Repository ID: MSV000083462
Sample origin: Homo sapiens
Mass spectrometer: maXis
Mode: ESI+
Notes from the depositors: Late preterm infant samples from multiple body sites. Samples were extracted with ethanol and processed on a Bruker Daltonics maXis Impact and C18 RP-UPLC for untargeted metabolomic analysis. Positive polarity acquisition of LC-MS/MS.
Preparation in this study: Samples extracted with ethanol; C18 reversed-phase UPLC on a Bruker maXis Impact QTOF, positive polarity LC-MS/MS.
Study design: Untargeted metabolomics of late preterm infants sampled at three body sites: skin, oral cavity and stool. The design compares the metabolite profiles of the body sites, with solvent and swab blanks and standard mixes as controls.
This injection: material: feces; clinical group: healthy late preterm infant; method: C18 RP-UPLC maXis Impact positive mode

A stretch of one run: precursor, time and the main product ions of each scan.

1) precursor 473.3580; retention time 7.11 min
mz,intensity
473.3595,100
427.3353,3
471.3095,2
89.0624,2
303.1947,2
133.0893,2
381.3264,2
371.2217,1
217.1351,1
112.0318,1
174.0799,1
223.1356,1
105.0364,1
428.3370,1
273.1100,1
353.2088,1
149.0645,1
223.0551,1
183.1398,1
325.1674,1
359.2241,1
165.0727,1
275.1188,1
121.0371,1
340.2894,1
409.3240,1
322.2370,1

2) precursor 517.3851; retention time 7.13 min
mz,intensity
517.3871,100
133.0897,4
515.3305,4
89.0626,3
177.1187,2
515.3746,2
144.0822,1
121.0694,1
227.1369,1
275.1167,1
166.0965,1
375.2102,1
85.1025,1
289.1703,1
319.1446,1
245.1473,1
149.1045,1
71.0879,1
407.2158,1
515.8350,1
124.0852,1
494.3169,1

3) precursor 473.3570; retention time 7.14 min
mz,intensity
473.3605,100
89.0632,4
133.0892,4
471.3111,3
427.3365,2
85.1034,1
450.3014,1
95.0892,1
233.0812,1
251.0865,1
340.2859,1
371.2244,1
375.2059,1
177.1180,1
149.0984,1
382.3311,1
134.0963,1
455.3182,1
149.0664,1
353.2081,1
174.0792,1
221.1438,1
381.3242,1
471.8046,1
147.0833,1

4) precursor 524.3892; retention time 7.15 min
mz,intensity
184.0798,100
524.3900,24
104.1104,22
341.3158,10
521.3246,7
185.0819,5
241.2249,5
86.0990,5
125.0034,4
506.3757,4
133.0886,4
522.3317,3
89.0625,3
177.1203,3
258.1172,2
507.3805,2

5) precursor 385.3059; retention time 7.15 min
mz,intensity
385.3057,100
251.0902,3
303.1973,2
277.1063,2
383.2540,1
207.0598,1
293.1541,1
362.2477,1
321.1332,1
362.7480,1
145.0217,1
303.1283,1

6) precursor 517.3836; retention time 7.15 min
mz,intensity
517.3882,100
133.0899,9
89.0622,6
177.1202,6
515.3366,4
85.1024,2
80.0582,2
227.1366,2
331.1808,1
419.2493,1
289.1723,1
277.1073,1
375.2125,1
102.0720,1
121.0671,1
333.2029,1
144.0807,1
131.0772,1
245.1488,1
124.0855,1
166.0951,1
449.1848,1
233.0775,1

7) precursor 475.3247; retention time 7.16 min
mz,intensity
473.3617,100
475.3236,69
472.3143,25
472.8153,17
133.0907,8
89.0627,6
177.1190,3
241.2262,2
251.0878,2

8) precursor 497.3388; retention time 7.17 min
mz,intensity
497.3373,100
494.3284,21
494.8284,18
495.3298,9
133.0907,9
89.0619,8
241.2236,5
177.1191,4
144.0824,3
85.1036,3
277.1080,2
251.0859,2
221.1464,2
433.2017,2
472.3169,2
371.2226,2
166.0954,2
207.0600,1
289.1736,1
179.1834,1
247.2121,1
415.1965,1
495.8315,1

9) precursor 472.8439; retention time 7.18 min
mz,intensity
133.0907,100
89.0631,70
177.1195,42
371.2270,34
450.3031,32
277.1069,32
251.0856,30
471.3064,26
144.0827,26
85.1035,23
102.0718,21
353.2144,16
221.1427,15
251.0617,15
105.0374,13
71.0868,12
333.1960,12
419.2350,12
134.0943,12
321.1346,12
221.0529,11
450.8006,11
261.1171,11

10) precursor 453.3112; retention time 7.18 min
mz,intensity
453.3097,100
450.3013,62
450.8033,42
451.3048,17
89.0621,15
133.0903,12
251.0885,6
428.2884,6
85.1040,6
177.1204,6
241.2250,5
277.1064,5
233.0795,4
207.0612,4
73.0310,4
451.8063,3
71.0881,3
87.0466,3
205.0592,3
218.1065,3
371.2232,3
428.7935,2
90.0685,2
375.2149,2
303.1216,2
333.1988,2
450.2308,2
321.1359,2

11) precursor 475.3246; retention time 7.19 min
mz,intensity
475.3233,100
473.3611,57
472.3143,43
472.8171,28
473.3197,12
133.0912,11
89.0628,10
251.0885,6
177.1186,4
85.1046,3
371.2249,2
277.1016,2
419.2338,2
333.2006,2
473.8219,2
144.0810,2
241.0838,2
105.0390,2
450.8041,2
473.2477,2
325.1665,2
166.0978,1
303.1972,1
289.1729,1
131.0753,1
102.0688,1
149.0654,1
377.2289,1

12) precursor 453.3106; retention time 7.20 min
mz,intensity
453.3098,100
450.3006,64
450.8037,44
133.0895,17
451.3025,15
89.0629,12
428.2827,6
177.1169,6
277.1071,6
233.0776,5
251.0866,4
241.2230,4
251.0650,4
451.8014,4
85.1036,3
205.0990,3
87.0454,3
428.7907,3
218.1107,2
124.0833,2
109.1054,2
161.0694,2
275.1160,2
365.1564,2
207.0648,2
303.1243,2
181.0460,2
371.2259,2
296.2061,2

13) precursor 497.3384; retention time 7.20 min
mz,intensity
497.3368,100
494.3289,23
494.8301,20
133.0900,9
89.0628,9
495.3322,8
177.1193,5
85.1046,2
80.0561,2
333.2007,2
144.0808,2
277.1047,2
251.0880,2
241.2216,2
221.1490,1
289.1685,1
495.8352,1
233.0797,1
240.1198,1
375.2084,1
303.1944,1
319.1471,1
419.2373,1
472.3168,1
103.0422,1
73.0297,1

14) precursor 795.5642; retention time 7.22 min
mz,intensity
795.5641,100
793.5484,1
133.0895,1
792.6136,1

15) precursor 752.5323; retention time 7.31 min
mz,intensity
751.5292,100
752.5326,38

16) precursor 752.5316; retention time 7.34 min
mz,intensity
751.5286,100
752.5324,39

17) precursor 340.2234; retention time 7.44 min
mz,intensity
340.2247,100
251.0834,27
105.0350,22
207.0571,21
163.0779,18
277.0997,17
318.2130,14
233.0744,13
163.0309,13
183.0812,11
181.0418,9
321.1265,9
249.1208,8
189.0449,7
161.0682,6
318.7101,6
205.0953,6
225.0679,6
227.1098,5
145.0204,4
296.1946,3
303.1173,3
259.0867,3
148.0589,3
139.0542,3
252.1750,2
275.1944,2
295.1133,2
319.2205,2
298.2758,2
274.1841,2
278.1042,2
338.1095,2
234.0718,2
257.1808,2
208.0537,2

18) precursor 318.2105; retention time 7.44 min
mz,intensity
318.2112,100
251.0842,39
207.0564,30
277.1001,29
149.0619,29
150.0648,20
233.0731,19
161.0669,19
181.0409,18
296.1953,17
163.0312,16
105.0352,15
183.0794,15
205.0951,14
227.1072,12
189.0461,11
225.0681,11
145.0198,9
106.0381,7
296.6998,6
119.0026,5
234.0772,4
252.0903,4
139.0524,4
295.1083,4
89.0230,4
278.1051,4
303.1219,3
174.0743,3
208.0627,3
249.0642,3
293.2020,3
275.1914,3
126.0437,2
259.0914,2
301.2025,2

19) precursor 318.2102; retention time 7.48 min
mz,intensity
318.2097,100
251.0842,60
149.0624,37
207.0562,34
150.0662,34
277.0974,31
161.0663,27
233.0718,26
105.0341,23
163.0296,15
189.0489,14
227.1084,14
296.1987,12
181.0413,12
225.0692,12
183.0794,10
205.0939,10
106.0373,9
119.0025,8
148.0589,7
145.0196,7
296.6968,6
137.0155,6
278.1027,5
275.1918,4
252.0932,4
234.0788,4
151.0668,4
274.1817,4
100.9913,3
139.0521,3
303.1170,3
126.0456,3
252.0738,3
221.0703,3

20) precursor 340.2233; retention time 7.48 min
mz,intensity
340.2247,100
298.2783,84
105.0350,62
280.2680,41
163.0769,36
251.0840,28
277.1008,27
207.0575,21
299.2828,17
233.0733,14
318.2110,13
163.0305,12
161.0680,11
142.1579,10
183.0791,10
281.2729,10
225.0677,9
249.1184,9
321.1296,9
172.1359,8
181.0410,7
109.1037,7
227.1103,7
189.0490,6
133.1016,6
303.1161,6
81.0727,5
154.1236,5
137.0980,4
295.1082,4
148.0596,4
298.2334,4
338.1179,4
275.1999,3
296.2018,3
318.7133,3

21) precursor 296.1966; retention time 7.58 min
mz,intensity
296.1971,100
207.0564,63
251.0828,48
161.0675,37
277.0981,32
233.0724,27
181.0417,20
183.0813,20
163.0300,20
205.0954,18
225.0653,16
189.0458,15
145.0191,15
148.0594,14
119.0030,9
139.0534,8
274.1817,7
126.0459,6
252.0881,6
197.0166,5
137.0144,5
199.0514,5
155.0268,4
107.0849,4
215.0275,4
208.0617,4
249.0652,3

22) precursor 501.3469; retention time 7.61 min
mz,intensity
443.3383,100
499.3689,86
444.3517,49
89.0610,31
459.3068,29
337.2068,26
499.3208,25
309.1716,22
355.2221,19
485.3483,18
235.1015,17

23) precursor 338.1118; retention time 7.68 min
mz,intensity
338.1143,100
251.0824,26
318.2109,14
207.0554,14
149.0124,12
163.0766,12
277.1012,10

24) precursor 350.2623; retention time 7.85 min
mz,intensity
331.2197,100
112.0299,95
149.0138,69
223.0516,51
313.2071,43
131.0031,43
167.0239,40
332.2220,18
121.0350,15
93.0223,13
231.1456,12
99.0217,12
295.1982,8
95.0860,6
106.0306,4
314.2101,4
134.9962,4
333.2202,3

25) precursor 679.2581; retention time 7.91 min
mz,intensity
365.1395,100
677.4865,55
337.1084,45
366.1431,24
338.1101,8
367.1439,2

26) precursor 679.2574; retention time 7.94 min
mz,intensity
353.2697,100
350.2618,69
350.7635,29
365.1400,19
231.1463,12
677.4872,9
351.2653,8
337.1084,8
354.2723,7
387.2450,5
366.1434,4
240.1517,3
331.2175,3
349.2749,2
223.0500,2
338.1126,2

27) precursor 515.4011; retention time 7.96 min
mz,intensity
515.3939,100
350.2636,99
331.2181,51
231.1465,49
350.7636,45
387.2441,30
223.0505,29
313.2083,19
405.2571,18
112.0303,17
167.0241,13
149.0138,12
351.2682,10
239.2402,10
295.1947,10
313.2754,9
388.2473,9
332.2147,9
240.1501,8
95.0862,8
513.3260,7
131.0038,6
359.2684,6
349.2296,5
406.2612,5
81.0704,5
370.7739,4
109.1026,4
121.0344,4
212.1363,4
314.2840,4

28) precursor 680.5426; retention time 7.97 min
mz,intensity
365.1394,100
353.2700,94
337.1083,55
350.2617,43
366.1434,23
350.7637,22
677.4849,19
354.2723,13
338.1114,9
231.1470,8
678.4932,7
351.2662,5
331.2170,2
349.2732,2
515.3994,2

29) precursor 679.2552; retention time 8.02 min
mz,intensity
365.1394,100
677.4873,95
337.1081,47
366.1432,20
338.1114,9
367.1461,2

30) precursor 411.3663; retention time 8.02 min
mz,intensity
411.3687,100
355.1891,18
147.1215,14
81.0702,12
253.1969,12
133.0872,12
89.0587,11
393.3500,11
185.1299,11
157.1026,11
135.1239,10
409.2645,10
175.1168,10

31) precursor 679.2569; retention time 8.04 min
mz,intensity
365.1394,100
337.1075,44
677.4856,33
366.1430,21
338.1110,9
367.1453,3

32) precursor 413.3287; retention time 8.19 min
mz,intensity
413.3255,100
410.4753,15
147.1181,6
159.1178,6
107.0894,5
411.4780,5

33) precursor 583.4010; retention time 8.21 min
mz,intensity
262.9979,100
583.3971,95
180.9908,52
264.0012,40
235.0025,35
244.9874,21
265.0050,16
319.0607,16
199.0004,15
309.2839,13
236.0060,13
152.9948,11
337.1086,11
162.9778,10
216.9914,10
376.1250,9
320.0639,8
267.1577,8
181.9940,8
281.0174,7
245.9920,6
238.0575,6
262.9588,6
581.4057,6
580.3773,5
219.0041,5
394.1302,5
450.2048,5
535.2943,5
237.0521,5
393.1339,5
220.0082,5
338.0692,4
217.9941,4
134.9857,4
483.3685,4

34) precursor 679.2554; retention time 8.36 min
mz,intensity
365.1388,100
337.1073,46
366.1419,25
338.1110,9
367.1449,2

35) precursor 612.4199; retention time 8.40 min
mz,intensity
612.4190,100
609.3446,11
610.3407,6
609.3934,5
331.2116,4
317.1745,3
175.1343,3
117.0919,3
610.4036,3
389.1703,2
337.1071,2
609.9104,2
259.0381,2
315.1015,2
447.2975,2
173.1299,2
269.1438,2
313.1975,2
279.2346,2
487.1829,2
167.0735,2
157.1018,2
180.9900,2

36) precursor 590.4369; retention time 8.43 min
mz,intensity
411.3654,100
412.3672,29
587.4162,29
588.4101,16
108.0858,10
337.1075,9
111.1200,8
413.3823,6
157.1226,6
87.0443,6
137.1086,5
171.0981,5

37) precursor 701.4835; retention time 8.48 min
mz,intensity
701.4822,100
184.0743,26
699.4913,5
365.1377,5
117.0914,5
185.0785,3
310.2833,3
337.1060,3

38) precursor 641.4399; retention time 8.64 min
mz,intensity
641.4379,100
325.2019,5
337.1075,5
389.2534,3
149.0611,3
639.4436,3
447.2894,3
505.3336,3
639.3912,2
563.3888,2
305.1535,2
313.1992,2
326.2069,2
255.1608,2
171.1075,1
638.4436,1
175.1350,1
571.3998,1
638.4921,1

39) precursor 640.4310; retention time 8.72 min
mz,intensity
640.4310,100
637.4355,16
637.4950,16
337.1087,12
638.5068,8
325.1971,8

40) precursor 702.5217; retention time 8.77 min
mz,intensity
184.0746,100
540.4656,30
541.4677,13
365.1383,11
542.4455,9
522.4562,7
138.0908,6
185.0789,6
702.5213,4
156.1021,4
158.0830,4
337.1082,3
543.4529,3
117.0917,3
